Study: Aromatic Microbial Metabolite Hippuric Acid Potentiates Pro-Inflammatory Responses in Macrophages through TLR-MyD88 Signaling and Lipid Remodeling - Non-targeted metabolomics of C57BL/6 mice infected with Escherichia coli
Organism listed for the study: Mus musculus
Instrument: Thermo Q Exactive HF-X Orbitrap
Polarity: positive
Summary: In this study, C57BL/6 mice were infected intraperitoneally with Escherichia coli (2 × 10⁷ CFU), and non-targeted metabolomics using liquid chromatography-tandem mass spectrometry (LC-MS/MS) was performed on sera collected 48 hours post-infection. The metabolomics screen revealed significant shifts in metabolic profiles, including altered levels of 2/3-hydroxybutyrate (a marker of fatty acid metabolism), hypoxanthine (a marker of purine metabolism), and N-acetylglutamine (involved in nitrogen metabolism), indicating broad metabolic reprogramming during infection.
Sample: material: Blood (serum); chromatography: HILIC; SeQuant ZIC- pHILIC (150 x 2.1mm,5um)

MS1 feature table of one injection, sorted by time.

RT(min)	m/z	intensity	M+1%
19.22	191.1799	3.6e5	-
19.22	298.9129	3.5e5	-
19.22	193.1593	2.5e5	-
19.22	225.1854	2.3e5	-
19.22	414.8876	2.0e5	-
19.22	212.1046	2.0e5	-
19.22	229.2361	1.8e5	-
19.22	69.0701	1.8e5	-
19.22	236.9096	1.7e5	-
19.22	295.2466	1.6e5	-
19.22	121.0651	1.5e5	-
19.22	170.1544	1.5e5	-
19.22	201.1602	1.3e5	-
19.22	208.1702	1.2e5	-
19.22	222.1857	1.1e5	-
19.24	200.2014	6.7e5	-
19.24	234.1858	6.3e5	-
19.24	119.0859	6.1e5	-
19.24	298.2745	5.5e5	-
19.24	383.1412	4.0e5	27
19.24	297.2905	3.4e5	-
19.24	325.2490	3.3e5	-
19.24	211.1698	3.1e5	-
19.24	310.3109	3.0e5	-
19.24	177.1278	2.8e5	-
19.24	254.2484	2.7e5	-
19.24	224.2014	2.6e5	-
19.24	275.2586	2.4e5	-
19.24	261.2218	2.3e5	-
19.24	142.1231	2.2e5	-
19.24	154.1230	2.2e5	-
19.24	244.2277	2.1e5	-
19.24	297.2622	1.8e5	-
19.24	214.1806	1.8e5	-
19.24	250.0868	1.7e5	-
19.24	131.0859	1.7e5	-
19.24	233.1906	1.7e5	-
19.24	163.1121	1.6e5	-
19.24	272.2589	1.6e5	-
19.24	217.1592	1.5e5	-
